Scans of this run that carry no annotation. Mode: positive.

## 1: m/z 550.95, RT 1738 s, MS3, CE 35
Product m/z | Rel. Int.
---: | ---:
444.5104 | 990
445.9792 | 316
450.2009 | 999
454.8129 | 97
495.0353 | 540
519.5034 | 337
522.5748 | 394
524.4553 | 358
541.9357 | 149

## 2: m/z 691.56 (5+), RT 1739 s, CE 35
Product m/z | Rel. Int.
---: | ---:
635.5750 | 148
653.2277 | 264
656.8343 | 161
663.3535 | 999
664.2759 | 87
718.4144 | 252
725.2249 | 92
734.1641 | 460
845.4971 | 90
874.9705 | 419
875.6279 | 354
1891.5219 | 103
1940.9686 | 88
1964.3285 | 402

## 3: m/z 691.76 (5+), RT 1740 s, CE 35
Product m/z | Rel. Int.
---: | ---:
635.6260 | 99
653.1515 | 145
663.3430 | 999
664.0190 | 250
718.4536 | 215
719.5030 | 89
733.9586 | 360
734.6508 | 270
845.5330 | 109
875.3194 | 503
912.7940 | 150
1857.1775 | 307
1994.8176 | 252
1998.5999 | 89

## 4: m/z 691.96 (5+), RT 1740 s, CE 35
Product m/z | Rel. Int.
---: | ---:
653.0853 | 199
656.4670 | 110
657.1114 | 173
663.4285 | 999
664.2090 | 73
680.2414 | 57
718.4272 | 159
719.4669 | 94
734.2842 | 474
875.3130 | 374
913.1442 | 147
1940.6833 | 65
1945.2258 | 123
1991.0626 | 277

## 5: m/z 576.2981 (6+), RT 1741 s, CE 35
Product m/z | Rel. Int.
---: | ---:
359.9669 | 112
628.6295 | 142
652.1328 | 453
652.7681 | 126
656.5530 | 767
657.1665 | 999
663.4202 | 189
685.1744 | 216
718.5361 | 397
1938.4016 | 104
1952.4630 | 111
1955.9525 | 300
1977.5134 | 133
1986.8917 | 730

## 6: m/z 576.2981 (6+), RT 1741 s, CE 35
Product m/z | Rel. Int.
---: | ---:
628.3823 | 88
649.7008 | 69
652.2532 | 303
656.5728 | 999
657.3076 | 477
663.4324 | 257
685.0630 | 170
718.3846 | 231
734.1885 | 88
1877.8319 | 72
1951.1194 | 128
1970.1315 | 79
1975.7394 | 75
1987.6686 | 249

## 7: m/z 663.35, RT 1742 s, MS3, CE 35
Product m/z | Rel. Int.
---: | ---:
332.5568 | 64
394.3454 | 155
561.1493 | 308
573.7747 | 66
579.0566 | 72
580.1212 | 138
590.2969 | 75
603.5895 | 157
605.1349 | 204
611.6157 | 197
635.5796 | 999
648.2993 | 196
651.1557 | 315
652.1137 | 132

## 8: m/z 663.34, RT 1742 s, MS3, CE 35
Product m/z | Rel. Int.
---: | ---:
333.7570 | 210
376.3594 | 540
413.1082 | 336
561.9453 | 899
565.3343 | 312
570.6253 | 599
571.4803 | 409
609.1111 | 999
635.5021 | 248

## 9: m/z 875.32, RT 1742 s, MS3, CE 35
Product m/z | Rel. Int.
---: | ---:
501.2885 | 565
522.8582 | 137
555.3516 | 145
639.2712 | 291
717.6608 | 292
730.6286 | 147
813.7681 | 550
827.0695 | 231
831.4821 | 640
845.1764 | 379
846.7321 | 231
854.7018 | 796
862.9074 | 999
865.5679 | 539

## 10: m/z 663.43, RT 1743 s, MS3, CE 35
Product m/z | Rel. Int.
---: | ---:
356.5073 | 102
454.8411 | 157
501.4030 | 94
555.2853 | 211
561.0285 | 245
571.0643 | 210
571.6707 | 116
579.4387 | 317
618.7496 | 138
635.7481 | 999
636.5728 | 344
645.3097 | 200
651.2587 | 538
652.1260 | 272

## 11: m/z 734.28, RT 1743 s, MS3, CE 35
Product m/z | Rel. Int.
---: | ---:
240.3992 | 183
389.4548 | 312
525.4108 | 70
589.3335 | 103
597.9999 | 166
656.1241 | 244
725.1315 | 999
725.9581 | 181

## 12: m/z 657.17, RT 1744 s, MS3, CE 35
Product m/z | Rel. Int.
---: | ---:
264.8506 | 117
465.2379 | 67
518.3939 | 83
530.9500 | 158
564.9535 | 239
565.8950 | 108
572.6525 | 106
579.2607 | 999
584.1699 | 301
593.8062 | 447
594.6376 | 148
622.7330 | 175
635.3278 | 122
636.7944 | 75

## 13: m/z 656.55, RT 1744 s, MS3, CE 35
Product m/z | Rel. Int.
---: | ---:
379.5899 | 32
428.7075 | 73
522.8263 | 179
530.9343 | 47
555.8122 | 222
564.9908 | 173
579.2468 | 999
580.1315 | 258
584.0904 | 98
613.3575 | 160
621.4616 | 59
628.2730 | 160
642.9183 | 41
645.5218 | 108

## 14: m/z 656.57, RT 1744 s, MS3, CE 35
Product m/z | Rel. Int.
---: | ---:
474.0419 | 139
523.3842 | 202
556.2313 | 272
564.9575 | 147
566.3287 | 259
579.1509 | 999
579.9483 | 192
593.8793 | 750
620.8889 | 98
623.9033 | 387
628.5679 | 111
630.4080 | 43

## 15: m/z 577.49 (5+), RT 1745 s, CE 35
Product m/z | Rel. Int.
---: | ---:
541.3309 | 290
563.1132 | 292
565.8386 | 308
652.4656 | 417
656.6521 | 921
657.2879 | 999
663.3043 | 290
679.7245 | 535
684.2112 | 693
688.5130 | 919
718.4698 | 301
1948.6506 | 632
1954.4417 | 462
1987.0453 | 498

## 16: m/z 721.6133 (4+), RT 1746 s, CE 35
Product m/z | Rel. Int.
---: | ---:
640.4576 | 241
663.0771 | 322
667.8978 | 304
672.3905 | 201
681.3484 | 497
703.8649 | 572
707.7317 | 211
708.4348 | 999
839.9787 | 214
908.0313 | 256
911.5967 | 266
1911.4452 | 235
1961.0920 | 219
1969.6301 | 222

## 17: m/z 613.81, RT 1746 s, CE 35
Product m/z | Rel. Int.
---: | ---:
510.0409 | 206
561.1324 | 162
567.3370 | 483
576.9432 | 146
581.1923 | 194
582.8583 | 274
595.4630 | 235
596.3895 | 292
597.1479 | 130
597.8969 | 238
601.4435 | 169
602.4980 | 999
604.2192 | 939
605.3737 | 251

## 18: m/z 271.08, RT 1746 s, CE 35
Product m/z | Rel. Int.
---: | ---:
126.9864 | 282
144.9578 | 67
165.0069 | 94
183.0526 | 58
192.9965 | 60
211.0594 | 52
225.1213 | 75
235.1393 | 71
243.0901 | 257
253.0885 | 999

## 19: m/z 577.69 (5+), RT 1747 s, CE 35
Product m/z | Rel. Int.
---: | ---:
563.3262 | 721
565.8062 | 569
566.9615 | 999
595.1225 | 360
599.5915 | 457
657.3091 | 272
679.8107 | 453
681.0501 | 563
684.2217 | 815
688.6087 | 808
766.1794 | 395
1901.9584 | 342
1914.7548 | 536
1961.8575 | 286

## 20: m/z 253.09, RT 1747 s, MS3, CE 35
Product m/z | Rel. Int.
---: | ---:
94.9584 | 41
149.8379 | 56
151.0155 | 79
167.2170 | 56
169.2189 | 51
186.9769 | 61
193.0427 | 999
194.9460 | 58
207.1424 | 161
208.9534 | 61
211.0840 | 129
223.3772 | 116
225.0920 | 522
234.9658 | 742

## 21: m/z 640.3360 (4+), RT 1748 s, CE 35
Product m/z | Rel. Int.
---: | ---:
579.1188 | 323
582.3390 | 623
586.6038 | 999
600.2291 | 237
627.2704 | 595
684.8902 | 349
722.7287 | 260
737.8961 | 391
760.7950 | 272
787.7734 | 242
794.1076 | 237
799.7991 | 326
803.6924 | 511
809.6076 | 244

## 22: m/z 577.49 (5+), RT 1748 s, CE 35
Product m/z | Rel. Int.
---: | ---:
545.1968 | 107
563.1478 | 105
563.9551 | 125
566.6949 | 158
656.5643 | 132
681.3267 | 110
684.1380 | 194
688.6221 | 249
1932.7059 | 129
1939.1267 | 143
1941.2390 | 999
1982.7377 | 103
1988.4431 | 212
1997.1823 | 148

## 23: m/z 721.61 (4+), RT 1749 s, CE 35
Product m/z | Rel. Int.
---: | ---:
662.9430 | 237
672.2825 | 196
676.1936 | 87
703.6682 | 214
708.1985 | 643
896.0195 | 134
901.7899 | 123
907.7194 | 228
911.5984 | 111
917.8835 | 93
1936.2091 | 111
1948.7108 | 126
1980.1366 | 999
1983.0702 | 564

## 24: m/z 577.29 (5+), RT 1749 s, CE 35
Product m/z | Rel. Int.
---: | ---:
563.2348 | 329
565.6127 | 134
566.8724 | 315
594.9932 | 120
656.5731 | 193
679.7386 | 135
684.2857 | 224
688.5289 | 316
760.0460 | 149
765.9185 | 199
1935.4496 | 258
1957.0026 | 999
1971.5670 | 263
1986.9148 | 149

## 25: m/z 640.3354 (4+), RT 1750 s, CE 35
Product m/z | Rel. Int.
---: | ---:
559.6795 | 66
579.1197 | 79
582.4121 | 69
586.6566 | 238
595.7404 | 64
627.2773 | 98
684.9606 | 47
737.6008 | 68
793.6653 | 40
799.7416 | 59
803.7448 | 118
809.8712 | 43
1965.7833 | 68
1999.3727 | 999

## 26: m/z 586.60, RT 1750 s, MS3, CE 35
Product m/z | Rel. Int.
---: | ---:
244.1082 | 67
356.9792 | 54
376.2109 | 49
439.6219 | 93
464.5864 | 55
467.9207 | 232
472.2496 | 129
549.6863 | 133
553.5209 | 999
567.1342 | 78
574.0473 | 152
574.7213 | 104
577.7956 | 189
584.4664 | 51

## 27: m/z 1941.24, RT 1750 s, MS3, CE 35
Product m/z | Rel. Int.
---: | ---:
1197.9417 | 76
1232.7986 | 51
1761.9290 | 57
1766.7935 | 45
1819.8394 | 116
1868.2732 | 50
1872.8008 | 88
1879.3440 | 160
1888.5564 | 84
1892.8879 | 300
1909.8218 | 999
1928.6594 | 42
1936.8813 | 65
1937.9958 | 76

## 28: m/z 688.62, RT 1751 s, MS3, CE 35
Product m/z | Rel. Int.
---: | ---:
228.0705 | 141
514.5176 | 176
609.6475 | 402
622.3770 | 233
625.5767 | 293
634.7905 | 569
639.5074 | 110
641.0405 | 258
643.8837 | 999
660.3565 | 347
670.5885 | 548
672.1804 | 138
675.0009 | 752
677.1040 | 166

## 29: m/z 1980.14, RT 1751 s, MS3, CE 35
Product m/z | Rel. Int.
---: | ---:
1842.7607 | 133
1861.9937 | 59
1890.6594 | 110
1893.3379 | 106
1895.7917 | 156
1917.1677 | 38
1922.9729 | 50
1949.5891 | 44
1952.4565 | 68
1964.4817 | 193
1974.3582 | 299
1975.2283 | 999
1977.8269 | 328

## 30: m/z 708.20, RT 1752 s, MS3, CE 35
Product m/z | Rel. Int.
---: | ---:
630.9286 | 334
633.5880 | 220
643.5643 | 332
654.3146 | 219
658.7252 | 266
662.6860 | 310
670.6654 | 464
672.0264 | 315
678.6052 | 357
679.5643 | 303
682.9014 | 999
690.4026 | 373
691.9846 | 358
694.7086 | 538

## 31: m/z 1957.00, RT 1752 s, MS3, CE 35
Product m/z | Rel. Int.
---: | ---:
1636.7466 | 55
1753.3196 | 38
1844.8318 | 47
1859.4692 | 368
1867.8923 | 37
1876.8091 | 999
1884.0439 | 46
1888.7236 | 37
1918.3171 | 56
1936.3708 | 500
1941.3777 | 41
1942.2239 | 242
1944.6790 | 70
1954.1448 | 103

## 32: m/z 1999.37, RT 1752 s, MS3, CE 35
Product m/z | Rel. Int.
---: | ---:
1807.8735 | 67
1872.4421 | 74
1925.1365 | 999
1944.4514 | 830
1949.6404 | 36
1963.5740 | 71
1964.5554 | 87
1976.2883 | 991
1981.0994 | 51
1985.5505 | 112
1986.9014 | 515
1989.6069 | 838
1990.8413 | 115
1995.3699 | 51

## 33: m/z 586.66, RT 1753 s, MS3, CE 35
Product m/z | Rel. Int.
---: | ---:
254.4042 | 206
261.8843 | 72
359.1464 | 288
376.2470 | 376
429.4073 | 189
438.4288 | 61
454.1495 | 289
467.8409 | 936
490.4135 | 149
492.8604 | 721
567.2492 | 591
571.2421 | 502
574.0531 | 223
578.0275 | 999

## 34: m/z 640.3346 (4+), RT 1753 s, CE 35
Product m/z | Rel. Int.
---: | ---:
579.0203 | 483
582.3705 | 318
586.5825 | 999
595.5340 | 266
609.0825 | 242
627.2823 | 596
685.0740 | 390
722.6106 | 301
793.6933 | 244
797.8202 | 280
799.9023 | 379
803.8455 | 824
810.1604 | 268
1985.6750 | 458

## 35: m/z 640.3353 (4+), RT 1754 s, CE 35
Product m/z | Rel. Int.
---: | ---:
578.9650 | 234
582.1305 | 226
586.4890 | 810
600.1096 | 217
627.1113 | 999
684.8940 | 299
722.6293 | 252
793.6824 | 299
797.6045 | 260
799.6863 | 426
803.6725 | 716
809.7942 | 308
1953.6042 | 665
1995.5209 | 315

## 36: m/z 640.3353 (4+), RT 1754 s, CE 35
Product m/z | Rel. Int.
---: | ---:
559.5742 | 222
579.1400 | 466
582.4186 | 318
586.6390 | 999
627.3737 | 931
684.9245 | 228
722.5192 | 205
737.8811 | 217
760.8814 | 276
793.7897 | 376
797.8052 | 347
799.8434 | 437
804.0239 | 678
810.1169 | 242

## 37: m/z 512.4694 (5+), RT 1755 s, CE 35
Product m/z | Rel. Int.
---: | ---:
456.9991 | 240
461.5475 | 217
489.2217 | 657
493.7010 | 590
498.5272 | 428
502.0553 | 999
598.8786 | 190
600.0302 | 189
603.0934 | 864
607.6292 | 757
651.9361 | 673
658.0407 | 770
690.9139 | 219
1978.3412 | 187

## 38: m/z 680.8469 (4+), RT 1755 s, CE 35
Product m/z | Rel. Int.
---: | ---:
622.8898 | 166
643.8302 | 142
663.2275 | 343
667.7474 | 913
847.9014 | 146
851.5963 | 178
857.6813 | 196
1830.1910 | 316
1831.8593 | 279
1942.6749 | 793
1982.3441 | 400
1983.4949 | 999
1990.3107 | 162
1994.3503 | 425

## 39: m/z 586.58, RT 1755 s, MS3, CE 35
Product m/z | Rel. Int.
---: | ---:
244.1614 | 130
376.1317 | 81
399.6063 | 78
472.2158 | 131
521.2399 | 208
533.6245 | 230
542.8799 | 224
544.2438 | 111
549.3696 | 132
553.7027 | 999
573.4241 | 330
575.5240 | 100
576.4431 | 116
578.1333 | 443

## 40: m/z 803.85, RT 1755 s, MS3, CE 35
Product m/z | Rel. Int.
---: | ---:
700.3488 | 58
701.6342 | 118
727.6743 | 558
728.3950 | 120
731.5629 | 66
737.5906 | 999
738.2027 | 400
743.7653 | 75
753.5953 | 79
755.8516 | 77
769.7645 | 57
785.8238 | 352
786.4832 | 91
791.6045 | 227

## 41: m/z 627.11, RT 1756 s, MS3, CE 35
Product m/z | Rel. Int.
---: | ---:
218.4350 | 149
376.5262 | 81
472.3507 | 103
521.9539 | 258
527.8976 | 342
553.1603 | 53
569.2236 | 70
581.9345 | 453
582.5357 | 226
591.1669 | 255
595.0704 | 132
601.8482 | 172
609.6226 | 355
613.9592 | 999

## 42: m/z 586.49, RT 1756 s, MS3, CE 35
Product m/z | Rel. Int.
---: | ---:
376.2918 | 101
439.7007 | 126
454.8553 | 135
467.8768 | 520
472.3266 | 80
505.8882 | 112
521.8127 | 86
542.4641 | 345
543.1317 | 114
549.1893 | 215
553.5808 | 999
559.8973 | 260
574.2294 | 317
577.6524 | 986

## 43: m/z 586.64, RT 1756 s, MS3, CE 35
Product m/z | Rel. Int.
---: | ---:
226.0321 | 121
243.9083 | 54
341.3307 | 181
342.2594 | 47
388.5550 | 170
410.9119 | 322
461.6119 | 188
468.1984 | 339
528.3919 | 210
543.0636 | 149
549.3894 | 156
553.7200 | 999
577.8058 | 162
578.4445 | 403

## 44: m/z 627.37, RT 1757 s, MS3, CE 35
Product m/z | Rel. Int.
---: | ---:
523.1785 | 128
530.9555 | 173
551.3210 | 161
553.8846 | 144
579.9533 | 135
582.5180 | 999
589.8000 | 374
598.5737 | 217
605.6561 | 156
609.2949 | 493
610.7309 | 433
613.9131 | 502
615.3550 | 258
618.7876 | 432

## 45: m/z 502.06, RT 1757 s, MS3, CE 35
Product m/z | Rel. Int.
---: | ---:
444.0531 | 275
456.9746 | 999
462.4920 | 983
468.8449 | 214
470.4195 | 266
472.1619 | 706
475.6618 | 266
477.0646 | 339
481.9400 | 363
483.9671 | 654
484.8326 | 362
488.0282 | 706
489.7676 | 725
491.1661 | 429

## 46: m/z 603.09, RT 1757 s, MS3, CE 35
Product m/z | Rel. Int.
---: | ---:
396.9962 | 100
521.5453 | 142
526.4561 | 104
527.7117 | 169
541.4167 | 78
546.2422 | 184
549.4246 | 404
553.5662 | 409
558.0592 | 119
576.8910 | 154
580.1721 | 166
585.5679 | 138
589.4730 | 999
593.9896 | 825

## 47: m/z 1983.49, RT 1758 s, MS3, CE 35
Product m/z | Rel. Int.
---: | ---:
1750.8440 | 77
1809.3438 | 90
1860.7195 | 114
1871.9475 | 510
1906.3340 | 135
1907.6885 | 307
1918.4912 | 106
1924.5593 | 284
1940.9915 | 999
1943.3132 | 92
1957.2996 | 100
1965.5637 | 391
1971.7332 | 218
1977.2971 | 667

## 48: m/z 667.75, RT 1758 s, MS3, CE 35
Product m/z | Rel. Int.
---: | ---:
557.9954 | 114
569.8083 | 111
604.4323 | 111
622.7494 | 424
625.9720 | 149
631.5306 | 321
634.7380 | 525
649.8766 | 436
650.7251 | 231
654.2163 | 999
654.9155 | 192
655.9913 | 315
658.2465 | 110
659.0504 | 186

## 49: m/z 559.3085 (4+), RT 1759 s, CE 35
Product m/z | Rel. Int.
---: | ---:
431.8816 | 58
506.9623 | 31
526.6395 | 170
550.0668 | 56
550.9007 | 67
583.0505 | 467
620.6761 | 300
621.2923 | 80
658.7581 | 270
695.8881 | 44
701.8338 | 999
1909.9633 | 44
1963.4574 | 42

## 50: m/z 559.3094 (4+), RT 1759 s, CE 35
Product m/z | Rel. Int.
---: | ---:
431.8079 | 56
489.2834 | 37
526.5302 | 147
549.9129 | 57
550.8889 | 35
582.9835 | 404
620.6972 | 429
652.8112 | 40
658.6993 | 313
701.7597 | 999
1961.9664 | 35
1990.4275 | 63
1992.3201 | 95

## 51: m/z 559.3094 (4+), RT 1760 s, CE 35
Product m/z | Rel. Int.
---: | ---:
431.8461 | 74
526.4159 | 85
527.0787 | 81
549.7982 | 44
550.9366 | 116
583.0253 | 399
620.8414 | 482
658.8347 | 333
701.8036 | 999
702.6824 | 148
1920.8176 | 136
1959.5227 | 66
1983.2733 | 122
1999.9628 | 455

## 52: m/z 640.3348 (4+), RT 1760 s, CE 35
Product m/z | Rel. Int.
---: | ---:
559.7270 | 232
579.1649 | 236
586.5898 | 470
602.9653 | 383
622.9399 | 428
627.1865 | 999
685.0245 | 373
722.8223 | 435
728.4882 | 238
760.7094 | 240
797.6748 | 330
799.7964 | 583
803.8430 | 786
1965.2126 | 370

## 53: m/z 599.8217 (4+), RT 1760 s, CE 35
Product m/z | Rel. Int.
---: | ---:
567.3377 | 411
582.3870 | 310
586.6071 | 730
587.3066 | 257
631.0524 | 372
637.0621 | 432
668.8525 | 378
674.7741 | 743
743.8477 | 320
750.0206 | 590
755.6793 | 999
756.3752 | 360
1965.7893 | 262
1972.3978 | 594

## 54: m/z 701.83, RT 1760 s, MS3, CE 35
Product m/z | Rel. Int.
---: | ---:
620.4031 | 359
630.9838 | 258
645.0142 | 381
647.3719 | 516
658.3045 | 999
659.2711 | 272
662.9162 | 272
664.0960 | 963
668.6334 | 844
680.5349 | 255
681.7719 | 267
690.0056 | 865
690.6765 | 313
692.2852 | 260

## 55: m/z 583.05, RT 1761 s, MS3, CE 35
Product m/z | Rel. Int.
---: | ---:
365.3952 | 190
492.4529 | 92
501.4396 | 196
507.0131 | 97
509.9305 | 117
519.4267 | 453
526.0405 | 189
540.7242 | 110
545.1205 | 162
549.7575 | 243
567.8917 | 219
568.6168 | 211
571.4868 | 999
573.7424 | 558

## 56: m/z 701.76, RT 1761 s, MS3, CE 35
Product m/z | Rel. Int.
---: | ---:
583.1954 | 154
620.2744 | 302
639.2270 | 128
644.7828 | 280
647.2264 | 240
652.9966 | 221
658.3179 | 438
663.2528 | 283
664.0116 | 435
668.5839 | 510
686.5188 | 453
689.4288 | 156
690.0722 | 999
692.4587 | 508

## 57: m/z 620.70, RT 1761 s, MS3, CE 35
Product m/z | Rel. Int.
---: | ---:
519.4449 | 356
520.5123 | 146
535.2678 | 159
544.4382 | 224
549.8919 | 233
563.9029 | 292
577.4829 | 227
582.1795 | 326
583.0576 | 470
587.6447 | 999
601.2350 | 149
605.8546 | 275
609.1204 | 310
611.3659 | 670

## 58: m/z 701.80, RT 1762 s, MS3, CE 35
Product m/z | Rel. Int.
---: | ---:
620.2284 | 229
620.8486 | 198
645.1784 | 388
646.9316 | 216
652.9074 | 251
657.7585 | 447
658.7092 | 352
663.0394 | 213
664.0457 | 644
668.8861 | 579
686.5136 | 328
689.6227 | 603
690.3871 | 999
692.4893 | 491

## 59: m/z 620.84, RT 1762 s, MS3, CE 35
Product m/z | Rel. Int.
---: | ---:
355.2634 | 225
519.5352 | 325
521.6492 | 148
544.6683 | 227
564.1609 | 241
567.7293 | 226
568.7065 | 165
577.3270 | 158
583.0262 | 647
587.6432 | 999
588.5219 | 335
605.4185 | 383
609.1421 | 285
611.4161 | 902

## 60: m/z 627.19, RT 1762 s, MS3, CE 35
Product m/z | Rel. Int.
---: | ---:
561.6852 | 195
577.7115 | 327
578.4816 | 262
582.1982 | 652
584.0192 | 279
586.8581 | 330
593.6217 | 262
594.6141 | 254
605.9533 | 584
609.6015 | 261
610.7897 | 427
613.5996 | 999
614.6802 | 186
618.3232 | 859

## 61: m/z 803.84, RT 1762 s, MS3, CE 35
Product m/z | Rel. Int.
---: | ---:
689.0347 | 86
701.6154 | 145
721.9080 | 104
727.6474 | 260
731.4709 | 253
732.2510 | 52
737.8441 | 999
744.0253 | 60
771.6840 | 63
773.7377 | 123
775.6691 | 170
779.9604 | 116
781.8568 | 88
791.5486 | 281

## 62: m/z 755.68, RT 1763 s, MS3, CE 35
Product m/z | Rel. Int.
---: | ---:
689.4622 | 43
701.6765 | 264
702.5782 | 40
706.5869 | 64
710.1389 | 48
718.0662 | 59
719.8567 | 69
727.6393 | 234
731.7422 | 110
732.4648 | 57
737.8293 | 999
740.4651 | 41
743.6269 | 718
744.2390 | 343

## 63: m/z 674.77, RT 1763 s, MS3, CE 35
Product m/z | Rel. Int.
---: | ---:
483.6028 | 51
511.1346 | 81
614.1716 | 80
620.6335 | 151
624.7198 | 86
634.6030 | 84
641.6230 | 105
645.3365 | 80
646.7609 | 300
656.4260 | 248
657.2602 | 300
659.9289 | 129
662.8705 | 999
665.2261 | 51

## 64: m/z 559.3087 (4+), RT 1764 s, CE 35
Product m/z | Rel. Int.
---: | ---:
431.9186 | 44
494.3586 | 35
506.9578 | 54
526.4988 | 146
550.0627 | 62
550.9293 | 63
583.0894 | 417
620.7411 | 395
658.7614 | 259
695.8359 | 40
701.8271 | 999
702.6440 | 33
1921.8689 | 209
1999.9984 | 32

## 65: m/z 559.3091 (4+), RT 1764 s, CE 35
Product m/z | Rel. Int.
---: | ---:
431.9498 | 47
489.3388 | 31
506.8356 | 38
526.6347 | 139
543.8587 | 37
549.8942 | 69
550.9582 | 63
583.0230 | 512
620.6252 | 410
647.2222 | 35
658.7117 | 389
695.5085 | 31
701.7371 | 999
1945.0919 | 106

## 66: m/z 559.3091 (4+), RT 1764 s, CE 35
Product m/z | Rel. Int.
---: | ---:
431.8057 | 80
472.2126 | 31
506.8480 | 35
526.6086 | 156
549.9953 | 84
550.9557 | 76
583.1038 | 401
620.7827 | 425
658.7613 | 324
695.9254 | 77
701.8954 | 999
1977.7184 | 33
1978.7870 | 85
1999.2673 | 33

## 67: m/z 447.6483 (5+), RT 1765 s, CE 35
Product m/z | Rel. Int.
---: | ---:
380.3607 | 363
412.7050 | 559
430.5137 | 148
437.4062 | 999
489.2291 | 229
490.1758 | 119
507.0624 | 154
522.1245 | 340
526.5499 | 759
544.1663 | 120
549.9724 | 941
555.2645 | 103
582.9520 | 195
620.7708 | 159

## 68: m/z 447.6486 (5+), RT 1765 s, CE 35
Product m/z | Rel. Int.
---: | ---:
380.3680 | 299
412.6645 | 416
426.2098 | 108
430.3860 | 107
437.3954 | 999
489.3087 | 328
506.8212 | 140
522.0711 | 256
526.5140 | 635
549.8839 | 963
550.8438 | 131
583.0134 | 224
620.8058 | 162
1938.4607 | 124

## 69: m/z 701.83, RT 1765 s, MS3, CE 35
Product m/z | Rel. Int.
---: | ---:
582.9507 | 130
614.9662 | 137
619.7899 | 132
620.7355 | 142
647.2673 | 311
658.2377 | 226
658.9633 | 174
663.2104 | 165
663.8939 | 264
681.1468 | 124
684.1333 | 137
686.8047 | 215
690.1294 | 999
692.1895 | 311

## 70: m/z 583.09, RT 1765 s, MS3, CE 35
Product m/z | Rel. Int.
---: | ---:
501.0634 | 110
519.4748 | 208
526.2507 | 258
535.7168 | 91
539.6290 | 220
544.5671 | 320
545.2070 | 160
550.1105 | 687
557.8860 | 160
562.7145 | 85
563.7205 | 102
567.9978 | 77
571.4362 | 894
573.7092 | 999

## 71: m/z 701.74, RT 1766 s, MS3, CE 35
Product m/z | Rel. Int.
---: | ---:
625.6904 | 312
626.4756 | 96
644.9649 | 232
647.2645 | 190
649.4860 | 172
652.5682 | 95
653.2048 | 197
658.2957 | 200
658.9393 | 199
662.8952 | 143
664.0453 | 317
668.5814 | 193
689.9669 | 999
692.3123 | 135

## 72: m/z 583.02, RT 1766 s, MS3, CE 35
Product m/z | Rel. Int.
---: | ---:
365.5632 | 250
382.3777 | 176
437.4093 | 181
519.3245 | 287
520.4531 | 336
526.2350 | 365
543.7654 | 194
545.3211 | 436
549.7483 | 246
553.5414 | 162
562.2841 | 215
567.5590 | 202
571.2747 | 945
573.5947 | 999

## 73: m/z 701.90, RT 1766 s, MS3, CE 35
Product m/z | Rel. Int.
---: | ---:
631.1458 | 298
645.1308 | 354
647.0546 | 354
658.3169 | 261
659.0816 | 199
663.7651 | 689
664.5779 | 650
668.6086 | 311
680.8115 | 200
684.2269 | 212
686.5048 | 523
687.4040 | 299
689.7971 | 909
690.5777 | 999

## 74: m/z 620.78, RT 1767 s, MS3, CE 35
Product m/z | Rel. Int.
---: | ---:
469.5758 | 131
555.5472 | 116
559.2036 | 226
564.7366 | 150
577.6266 | 416
583.2170 | 883
587.8908 | 875
600.0834 | 105
603.0601 | 187
604.8161 | 172
605.6050 | 594
608.9279 | 999
611.1371 | 312
611.8732 | 429

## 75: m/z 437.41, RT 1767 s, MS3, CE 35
Product m/z | Rel. Int.
---: | ---:
229.0296 | 37
317.1411 | 38
323.8696 | 46
360.2295 | 41
394.1532 | 52
408.3363 | 99
409.9446 | 154
412.4261 | 248
421.6338 | 335
425.8646 | 999
426.8755 | 58
427.5315 | 90
428.4359 | 64
430.8072 | 54

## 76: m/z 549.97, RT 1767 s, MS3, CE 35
Product m/z | Rel. Int.
---: | ---:
437.7314 | 176
469.6804 | 89
487.2245 | 145
493.0940 | 206
493.8008 | 138
501.5682 | 110
506.3028 | 83
511.8774 | 112
519.4662 | 146
529.7431 | 171
532.5181 | 125
534.5232 | 172
538.3693 | 999
540.6518 | 335

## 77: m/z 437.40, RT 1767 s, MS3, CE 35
Product m/z | Rel. Int.
---: | ---:
254.2045 | 70
341.9359 | 95
348.4627 | 97
380.0662 | 140
394.0938 | 82
405.3618 | 119
409.4229 | 76
410.2393 | 152
412.8784 | 565
421.7382 | 851
426.0553 | 999
426.7179 | 87
428.4159 | 237
430.6192 | 76

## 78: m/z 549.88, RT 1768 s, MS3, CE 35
Product m/z | Rel. Int.
---: | ---:
437.3160 | 108
464.8348 | 129
468.7719 | 120
487.4135 | 288
493.0075 | 427
493.7700 | 83
497.8956 | 136
500.8600 | 241
507.1667 | 325
511.7816 | 229
515.7429 | 139
534.6491 | 196
538.0033 | 999
540.5793 | 421

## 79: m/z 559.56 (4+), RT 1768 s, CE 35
Product m/z | Rel. Int.
---: | ---:
431.9362 | 79
506.9671 | 38
526.6162 | 182
550.1489 | 98
551.0534 | 71
583.0433 | 414
620.7934 | 403
658.7208 | 300
695.8254 | 48
701.7961 | 999
1963.1180 | 91

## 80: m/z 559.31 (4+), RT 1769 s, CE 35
Product m/z | Rel. Int.
---: | ---:
431.7964 | 54
472.0416 | 34
526.5306 | 147
546.5432 | 44
549.9229 | 78
551.0714 | 40
582.9504 | 440
620.7285 | 431
658.6943 | 312
695.8268 | 59
701.7099 | 999
1982.1569 | 46
1995.2325 | 51

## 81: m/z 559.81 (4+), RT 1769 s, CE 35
Product m/z | Rel. Int.
---: | ---:
431.7920 | 48
526.6321 | 138
550.9064 | 121
583.0934 | 403
620.7750 | 424
658.5811 | 167
659.2767 | 87
695.9498 | 51
701.2267 | 54
701.9009 | 868
1937.5187 | 75
1964.3864 | 77
1990.1204 | 999
1995.2487 | 123

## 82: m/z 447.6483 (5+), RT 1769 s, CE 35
Product m/z | Rel. Int.
---: | ---:
380.4669 | 321
412.7250 | 322
430.4776 | 101
437.4432 | 999
465.7569 | 104
489.2983 | 252
507.0465 | 139
522.2065 | 204
526.5784 | 583
549.9966 | 968
582.9960 | 243
1942.1783 | 98
1972.0671 | 170
1996.4125 | 484

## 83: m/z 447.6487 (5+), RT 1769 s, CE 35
Product m/z | Rel. Int.
---: | ---:
380.3281 | 205
412.6822 | 529
437.3784 | 991
489.2584 | 265
506.8402 | 171
522.1511 | 243
526.5582 | 649
550.0065 | 999
555.2769 | 140
583.0443 | 248
620.7209 | 155
1946.8807 | 161
1953.0304 | 284
1975.3568 | 146

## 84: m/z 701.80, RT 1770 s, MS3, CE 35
Product m/z | Rel. Int.
---: | ---:
639.1266 | 116
645.4391 | 163
647.0646 | 205
657.7830 | 221
658.6770 | 98
663.5273 | 451
664.3655 | 407
667.0405 | 104
668.5831 | 299
680.8258 | 87
683.9454 | 143
686.5405 | 173
690.0097 | 999
692.2698 | 213

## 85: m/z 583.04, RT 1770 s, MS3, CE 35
Product m/z | Rel. Int.
---: | ---:
226.1029 | 145
351.4212 | 137
355.3396 | 206
454.3139 | 135
519.6248 | 193
526.1529 | 332
534.3962 | 182
538.1469 | 218
539.7913 | 198
544.3268 | 457
549.9102 | 463
567.7169 | 289
571.2530 | 568
573.7457 | 999

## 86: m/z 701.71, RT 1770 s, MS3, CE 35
Product m/z | Rel. Int.
---: | ---:
625.7372 | 293
645.4507 | 219
647.1021 | 254
652.7355 | 292
658.1956 | 295
659.0136 | 205
662.8051 | 252
663.7375 | 889
664.5429 | 215
668.7034 | 698
680.7081 | 212
686.5329 | 473
689.9543 | 999
692.5720 | 420

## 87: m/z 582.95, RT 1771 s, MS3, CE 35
Product m/z | Rel. Int.
---: | ---:
355.1587 | 166
497.6624 | 180
506.8954 | 210
519.6255 | 427
526.2018 | 381
529.2455 | 189
535.0009 | 217
540.2542 | 262
544.2314 | 330
545.1837 | 360
550.0609 | 388
567.3710 | 301
571.2071 | 778
573.4932 | 999

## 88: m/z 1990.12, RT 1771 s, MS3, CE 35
Product m/z | Rel. Int.
---: | ---:
1824.6091 | 31
1867.3486 | 227
1899.8564 | 476
1905.6311 | 106
1907.8333 | 169
1911.1838 | 312
1925.3191 | 194
1943.8193 | 202
1945.8208 | 141
1950.5151 | 736
1952.7668 | 999
1958.9968 | 79
1976.0889 | 329
1980.1389 | 125

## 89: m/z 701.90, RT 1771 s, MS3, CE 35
Product m/z | Rel. Int.
---: | ---:
620.0080 | 281
645.1312 | 289
647.0859 | 137
654.8681 | 165
657.9915 | 366
658.7662 | 229
663.6445 | 554
664.4532 | 220
668.6367 | 189
681.9864 | 189
684.0062 | 136
686.5715 | 448
690.0817 | 999
692.5467 | 439

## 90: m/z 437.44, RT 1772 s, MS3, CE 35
Product m/z | Rel. Int.
---: | ---:
341.6880 | 57
348.5358 | 134
375.7053 | 58
376.3179 | 67
405.0281 | 63
405.9043 | 73
408.4054 | 57
409.3299 | 61
412.6061 | 706
421.9617 | 611
423.0984 | 90
424.6605 | 55
426.0718 | 999
431.8034 | 139

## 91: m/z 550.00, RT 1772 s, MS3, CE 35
Product m/z | Rel. Int.
---: | ---:
365.1760 | 273
435.3491 | 239
464.9513 | 238
487.5916 | 644
493.2327 | 464
494.4484 | 220
506.9051 | 922
511.9207 | 290
512.8239 | 247
530.8840 | 271
534.8043 | 428
538.1989 | 999
540.1216 | 268
540.9850 | 490

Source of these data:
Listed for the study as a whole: food metagenome, blank sample
Instrument: LTQ-FT (Thermo Fisher Scientific)
Sample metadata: organism: food metagenome; food: Bread
Project: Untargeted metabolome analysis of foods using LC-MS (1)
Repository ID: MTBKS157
